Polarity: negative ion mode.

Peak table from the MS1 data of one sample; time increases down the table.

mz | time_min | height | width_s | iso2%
349.808 | 18.76 | 2.0e0 | 5 | -
137.010 | 18.76 | 4.5e1 | 52 | -
262.860 | 18.76 | 2.2e1 | 5 | -
234.918 | 18.76 | 6.3e0 | 4 | -
150.914 | 18.76 | 6.1e0 | 4 | -
103.954 | 18.76 | 2.0e0 | 3 | -
330.876 | 18.76 | 2.0e0 | 5 | -
118.989 | 18.77 | 6.1e0 | 4 | -
145.934 | 18.78 | 1.2e1 | 4 | -
162.982 | 18.78 | 1.2e1 | 3 | -
190.870 | 18.78 | 8.6e0 | 3 | -
611.631 | 18.78 | 2.0e0 | 6 | -
535.710 | 18.79 | 4.1e0 | 3 | -
324.859 | 18.80 | 3.0e0 | 4 | -
457.774 | 18.81 | 4.1e0 | 3 | -
468.747 | 18.81 | 3.0e0 | 3 | -
145.932 | 18.82 | 1.7e1 | 9 | -
104.934 | 18.82 | 4.1e0 | 4 | -
183.018 | 18.82 | 1.8e1 | 7 | -
554.731 | 18.82 | 3.0e0 | 4 | -
620.016 | 18.83 | 2.0e0 | 4 | -
162.896 | 18.84 | 2.0e1 | 6 | -
206.970 | 18.84 | 1.6e1 | 7 | -
178.977 | 18.84 | 1.2e1 | 4 | -
188.927 | 18.86 | 3.0e0 | 3 | -
116.929 | 18.87 | 1.5e1 | 12 | -
142.900 | 18.87 | 3.0e0 | 6 | -
158.891 | 18.87 | 7.1e0 | 6 | -
104.931 | 18.87 | 4.1e0 | 4 | -
180.896 | 18.88 | 7.1e0 | 5 | -
229.014 | 18.88 | 6.1e0 | 4 | -
422.776 | 18.88 | 4.1e0 | 5 | -
129.937 | 18.89 | 4.4e0 | 7 | -
161.897 | 18.90 | 8.8e0 | 9 | -
176.849 | 18.90 | 2.0e0 | 4 | -
617.737 | 18.91 | 3.0e0 | 4 | -
134.988 | 18.92 | 1.1e1 | 9 | -
497.750 | 18.92 | 3.0e0 | 4 | -
570.697 | 18.93 | 5.1e0 | 4 | -
164.906 | 18.93 | 5.1e0 | 4 | -
336.863 | 18.93 | 4.1e0 | 8 | -
183.901 | 18.93 | 2.0e0 | 2 | -
174.875 | 18.93 | 1.6e1 | 5 | -
152.899 | 18.93 | 1.0e1 | 4 | -
178.972 | 18.93 | 7.9e0 | 6 | -
471.751 | 18.93 | 2.0e0 | 3 | -
152.892 | 18.94 | 6.6e0 | 6 | -
518.730 | 18.94 | 3.0e0 | 4 | -
190.929 | 18.95 | 3.1e1 | 15 | -
146.937 | 18.95 | 2.4e1 | 21 | -
218.866 | 18.95 | 1.4e1 | 10 | -
421.808 | 18.96 | 3.0e0 | 4 | -
177.913 | 18.96 | 2.9e0 | 4 | -
160.892 | 18.97 | 1.0e1 | 14 | -
183.020 | 18.98 | 1.5e1 | 6 | -
144.902 | 18.98 | 4.1e0 | 4 | -
262.854 | 18.99 | 2.4e1 | 5 | -
174.879 | 18.99 | 1.5e1 | 5 | -
158.885 | 18.99 | 3.0e0 | 4 | -
303.839 | 19.00 | 3.0e0 | 5 | -
334.786 | 19.01 | 6.1e0 | 3 | -
502.740 | 19.01 | 4.1e0 | 3 | -
137.009 | 19.02 | 3.9e1 | 3 | -
352.852 | 19.02 | 1.0e1 | 3 | -
156.895 | 19.02 | 9.1e0 | 3 | -
118.994 | 19.03 | 9.1e0 | 6 | -
150.913 | 19.03 | 8.4e0 | 5 | -
424.802 | 19.03 | 5.1e0 | 3 | -
145.877 | 19.04 | 3.0e0 | 4 | -
162.896 | 19.04 | 1.6e1 | 4 | -
145.929 | 19.04 | 9.2e0 | 4 | -
114.949 | 19.05 | 3.0e0 | 4 | -
217.860 | 19.06 | 1.8e1 | 6 | -
165.904 | 19.07 | 4.1e0 | 3 | -
344.858 | 19.08 | 7.1e0 | 4 | -
112.985 | 19.08 | 3.0e0 | 3 | -
262.858 | 19.09 | 1.6e1 | 4 | -
118.990 | 19.09 | 6.1e0 | 2 | -
194.898 | 19.09 | 6.1e0 | 3 | -
116.928 | 19.09 | 1.9e1 | 13 | -
134.991 | 19.09 | 1.1e1 | 11 | -
103.924 | 19.09 | 1.0e1 | 5 | -
173.873 | 19.10 | 2.1e1 | 24 | -
352.850 | 19.10 | 9.1e0 | 3 | -
146.896 | 19.11 | 6.1e0 | 5 | -
156.896 | 19.13 | 9.1e0 | 3 | -
128.932 | 19.14 | 8.1e0 | 4 | -
129.884 | 19.14 | 5.8e0 | 5 | -
183.012 | 19.14 | 1.4e1 | 6 | -
159.896 | 19.14 | 1.1e1 | 8 | -
350.841 | 19.15 | 5.1e0 | 4 | -
114.944 | 19.15 | 4.1e0 | 2 | -
181.891 | 19.15 | 2.0e0 | 5 | -
190.923 | 19.16 | 1.7e1 | 3 | -
151.927 | 19.16 | 4.1e0 | 3 | -
118.935 | 19.17 | 4.1e0 | 4 | -
135.899 | 19.18 | 4.1e0 | 5 | -
132.870 | 19.18 | 3.1e0 | 4 | -
194.907 | 19.19 | 2.0e0 | 4 | -
164.899 | 19.20 | 9.1e0 | 3 | -
206.971 | 19.21 | 1.6e1 | 4 | -
334.800 | 19.21 | 6.1e0 | 4 | -
263.870 | 19.22 | 1.5e1 | 2 | -
351.843 | 19.22 | 3.0e0 | 4 | -
150.914 | 19.23 | 5.1e0 | 6 | -
230.875 | 19.23 | 5.1e0 | 3 | -
188.897 | 19.23 | 3.0e0 | 5 | -
307.854 | 19.25 | 1.0e1 | 4 | -
115.919 | 19.25 | 4.1e0 | 3 | -
114.928 | 19.25 | 2.0e0 | 5 | -
143.895 | 19.25 | 3.0e0 | 5 | -
206.978 | 19.26 | 1.9e1 | 4 | -
134.863 | 19.26 | 4.1e0 | 5 | -
250.956 | 19.27 | 2.0e0 | 5 | -
174.883 | 19.28 | 1.5e1 | 6 | -
104.922 | 19.28 | 3.0e0 | 4 | -
543.787 | 19.28 | 2.0e0 | 5 | -
116.927 | 19.29 | 2.6e1 | 14 | -
206.974 | 19.29 | 2.2e1 | 3 | -
614.657 | 19.29 | 2.0e0 | 5 | -
103.927 | 19.30 | 1.1e1 | 5 | -
210.954 | 19.30 | 8.1e0 | 3 | -
190.880 | 19.30 | 5.1e0 | 5 | -
148.899 | 19.30 | 3.0e0 | 3 | -
134.987 | 19.31 | 1.3e1 | 7 | -
252.826 | 19.31 | 3.0e0 | 4 | -
104.950 | 19.31 | 2.0e0 | 4 | -
105.935 | 19.31 | 6.1e0 | 7 | -
104.931 | 19.31 | 3.0e0 | 4 | -
138.014 | 19.33 | 3.0e0 | 3 | -
145.928 | 19.34 | 1.4e1 | 6 | -
336.861 | 19.34 | 5.1e0 | 3 | -
350.854 | 19.34 | 4.1e0 | 4 | -
678.610 | 19.36 | 3.0e0 | 3 | -
156.890 | 19.36 | 1.0e1 | 6 | -
158.893 | 19.36 | 7.1e0 | 6 | -
160.889 | 19.37 | 7.2e0 | 4 | -
533.719 | 19.38 | 4.1e0 | 5 | -
244.972 | 19.38 | 2.0e0 | 4 | -
160.893 | 19.39 | 1.2e1 | 7 | -
152.905 | 19.39 | 4.1e0 | 3 | -
183.015 | 19.40 | 1.2e1 | 7 | -
146.906 | 19.40 | 5.1e0 | 4 | -
142.889 | 19.40 | 3.1e0 | 3 | -
263.866 | 19.41 | 1.1e1 | 5 | -
492.729 | 19.41 | 3.0e0 | 3 | -
571.727 | 19.41 | 2.0e0 | 4 | -
134.857 | 19.41 | 2.0e0 | 6 | -
307.854 | 19.42 | 8.0e0 | 4 | -
178.984 | 19.43 | 8.4e0 | 4 | -
162.893 | 19.44 | 1.3e1 | 5 | -
174.876 | 19.44 | 1.0e1 | 3 | -
188.938 | 19.44 | 2.0e0 | 3 | -
118.943 | 19.45 | 5.1e0 | 6 | -
158.897 | 19.46 | 9.1e0 | 3 | -
115.924 | 19.47 | 6.1e0 | 4 | -
